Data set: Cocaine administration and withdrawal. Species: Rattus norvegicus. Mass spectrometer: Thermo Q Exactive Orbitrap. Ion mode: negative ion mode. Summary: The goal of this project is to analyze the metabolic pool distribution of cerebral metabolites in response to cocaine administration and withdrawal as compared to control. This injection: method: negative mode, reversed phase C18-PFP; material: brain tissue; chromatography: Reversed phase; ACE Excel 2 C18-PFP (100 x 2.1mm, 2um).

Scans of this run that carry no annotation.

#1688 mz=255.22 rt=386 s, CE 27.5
{235.88, 47} {236.88, 999} {238.02, 58} {246.03, 37} {254.90, 270}

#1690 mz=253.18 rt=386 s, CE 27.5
{208.03, 29} {209.11, 71} {230.51, 51} {233.89, 153} {234.82, 999} {235.84, 90} {236.51, 22} {239.40, 35} {243.77, 23} {244.70, 30} {253.01, 245}

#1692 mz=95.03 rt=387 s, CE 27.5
{94.96, 999}

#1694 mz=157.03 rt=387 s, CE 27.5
{70.94, 12} {94.82, 11} {97.09, 13} {99.01, 9} {111.28, 10} {112.19, 22} {112.98, 115} {138.33, 28} {138.95, 71} {157.13, 999}

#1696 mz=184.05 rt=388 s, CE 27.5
{56.88, 62} {59.02, 29} {68.93, 89} {73.01, 26} {88.99, 999} {90.09, 39} {92.17, 73} {93.01, 76} {93.96, 32} {96.99, 20} {101.11, 139} {108.99, 237} {112.04, 28} {112.97, 116} {121.95, 106} {123.03, 43} {124.12, 25} {125.17, 63} {127.89, 30} {137.23, 133} {138.30, 32} {139.16, 664} {140.15, 198} {140.93, 92} {142.19, 39} {143.09, 33} {146.96, 39} {149.17, 33} {151.05, 78} {153.00, 100} {155.01, 52} {164.97, 854} {166.51, 257} {167.75, 27} {169.00, 45} {178.47, 35}

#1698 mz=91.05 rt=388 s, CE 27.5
{59.05, 50} {70.98, 74} {89.07, 31} {90.99, 999}

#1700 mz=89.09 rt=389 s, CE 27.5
{88.02, 103} {88.88, 999}

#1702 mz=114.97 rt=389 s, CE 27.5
{70.92, 22} {96.86, 9} {114.94, 999}

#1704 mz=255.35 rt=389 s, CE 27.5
{85.14, 23} {210.92, 57} {212.18, 25} {236.13, 94} {236.92, 999} {237.96, 59} {240.07, 20} {244.96, 21} {245.98, 151} {247.01, 55} {255.26, 178}

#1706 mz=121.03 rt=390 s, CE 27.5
{77.02, 58} {93.01, 9} {97.90, 6} {121.00, 999}

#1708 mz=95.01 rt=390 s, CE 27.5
{94.83, 999}

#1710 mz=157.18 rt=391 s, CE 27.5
{86.95, 9} {95.01, 15} {101.19, 17} {111.00, 10} {111.85, 7} {112.98, 114} {113.93, 6} {126.99, 12} {127.97, 11} {138.13, 17} {139.13, 58} {148.87, 11} {157.10, 999}

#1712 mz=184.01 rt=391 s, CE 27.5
{57.16, 39} {69.07, 48} {73.09, 66} {88.86, 760} {91.89, 68} {96.81, 125} {101.79, 56} {108.94, 343} {110.00, 75} {111.15, 40} {112.11, 36} {112.92, 84} {121.97, 29} {123.21, 83} {124.86, 196} {127.13, 23} {135.07, 22} {136.99, 241} {138.97, 999} {140.06, 404} {140.85, 128} {147.18, 66} {148.30, 25} {150.92, 62} {153.12, 104} {154.96, 160} {155.96, 108} {164.96, 866} {165.97, 225} {167.06, 36} {167.90, 59} {169.13, 56} {174.88, 54}

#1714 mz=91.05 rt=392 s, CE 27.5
{58.96, 48} {70.95, 63} {88.91, 30} {91.05, 999}

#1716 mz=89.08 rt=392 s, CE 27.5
{88.04, 113} {88.94, 999}

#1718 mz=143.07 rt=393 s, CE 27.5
{70.90, 8} {83.03, 7} {84.86, 10} {96.95, 22} {99.04, 41} {99.97, 6} {110.99, 8} {112.15, 6} {125.01, 39} {142.98, 999}

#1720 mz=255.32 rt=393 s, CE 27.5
{209.33, 24} {210.19, 41} {211.08, 35} {236.77, 999} {237.85, 144} {245.34, 20} {246.03, 22} {246.94, 29} {255.11, 283}

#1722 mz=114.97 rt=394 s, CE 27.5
{70.92, 16} {96.90, 19} {115.04, 999}

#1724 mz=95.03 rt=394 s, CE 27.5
{94.28, 113} {94.88, 999}

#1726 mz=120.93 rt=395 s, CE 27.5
{76.97, 40} {101.05, 11} {120.92, 999}

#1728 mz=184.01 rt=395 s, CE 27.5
{57.00, 105} {69.03, 123} {89.02, 557} {91.88, 56} {93.06, 43} {96.92, 45} {100.98, 78} {109.09, 84} {110.13, 45} {111.04, 50} {112.85, 33} {113.90, 24} {115.36, 23} {116.16, 37} {121.11, 33} {125.01, 95} {126.89, 28} {136.95, 36} {138.95, 999} {140.00, 68} {141.13, 51} {146.88, 72} {149.70, 21} {152.90, 56} {155.38, 70} {156.09, 30} {165.04, 551} {165.97, 200} {176.03, 77}

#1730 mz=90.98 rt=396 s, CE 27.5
{58.95, 66} {70.88, 76} {88.88, 43} {90.93, 999}

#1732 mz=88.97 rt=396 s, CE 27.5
{88.93, 999}

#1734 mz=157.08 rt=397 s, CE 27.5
{71.06, 7} {82.89, 7} {83.93, 5} {84.99, 14} {87.11, 10} {91.88, 11} {97.08, 9} {100.95, 9} {111.00, 22} {112.42, 26} {113.08, 50} {126.25, 14} {137.95, 15} {138.93, 89} {156.97, 999}

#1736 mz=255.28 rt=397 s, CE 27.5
{121.17, 24} {211.02, 115} {236.77, 999} {238.00, 48} {245.83, 31} {255.12, 172}

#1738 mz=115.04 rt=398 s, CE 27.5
{59.04, 5} {70.98, 17} {96.97, 19} {114.90, 999}

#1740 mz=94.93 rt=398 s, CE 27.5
{94.10, 67} {94.98, 999}

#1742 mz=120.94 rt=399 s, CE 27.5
{76.99, 41} {93.12, 8} {120.96, 999}

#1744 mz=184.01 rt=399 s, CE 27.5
{57.11, 36} {68.82, 67} {70.85, 28} {73.15, 53} {73.93, 23} {88.91, 258} {91.69, 40} {95.12, 39} {101.06, 56} {109.07, 333} {110.96, 65} {113.05, 22} {121.25, 26} {123.09, 34} {125.13, 129} {137.12, 45} {138.99, 788} {140.10, 229} {140.99, 99} {147.05, 97} {152.99, 24} {154.99, 66} {157.05, 105} {165.13, 999} {166.05, 237} {167.50, 26}

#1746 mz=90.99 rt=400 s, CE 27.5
{59.04, 43} {70.87, 71} {88.96, 34} {91.02, 999}

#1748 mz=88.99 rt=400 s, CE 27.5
{88.09, 100} {89.03, 999}

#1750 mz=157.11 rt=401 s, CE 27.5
{85.19, 19} {98.67, 12} {101.03, 11} {110.98, 13} {112.99, 98} {114.20, 22} {125.05, 12} {126.11, 8} {127.43, 19} {128.10, 8} {128.85, 10} {138.14, 8} {138.95, 54} {157.04, 999}

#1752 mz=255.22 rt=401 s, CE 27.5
{209.14, 26} {211.06, 64} {228.42, 24} {235.96, 145} {236.88, 999} {238.10, 32} {245.08, 65} {246.11, 99} {255.18, 247}

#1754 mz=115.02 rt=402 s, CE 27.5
{71.10, 35} {85.02, 6} {97.14, 16} {114.97, 999}

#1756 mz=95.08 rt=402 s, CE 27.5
{94.24, 120} {94.90, 999}

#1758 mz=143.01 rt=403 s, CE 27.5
{87.11, 6} {96.94, 11} {99.00, 28} {99.97, 6} {114.03, 9} {125.09, 32} {143.01, 999}

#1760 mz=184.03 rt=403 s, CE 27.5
{57.39, 48} {69.14, 124} {73.12, 23} {89.00, 426} {93.18, 92} {95.22, 42} {100.90, 119} {109.04, 274} {110.75, 99} {122.96, 85} {124.98, 83} {132.99, 21} {138.02, 21} {139.01, 999} {139.87, 114} {141.00, 112} {153.01, 86} {155.07, 36} {156.44, 34} {164.96, 756} {165.93, 80} {167.27, 105} {168.09, 41} {175.97, 27} {184.02, 26}

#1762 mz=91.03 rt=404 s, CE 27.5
{59.03, 48} {70.93, 74} {89.02, 41} {90.91, 999}

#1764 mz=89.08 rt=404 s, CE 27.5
{88.94, 999}

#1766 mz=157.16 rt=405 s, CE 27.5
{80.91, 8} {87.07, 11} {95.07, 9} {97.78, 17} {100.96, 13} {111.13, 12} {111.99, 14} {113.08, 77} {114.99, 5} {126.99, 7} {127.95, 19} {138.98, 54} {139.91, 10} {157.04, 999}
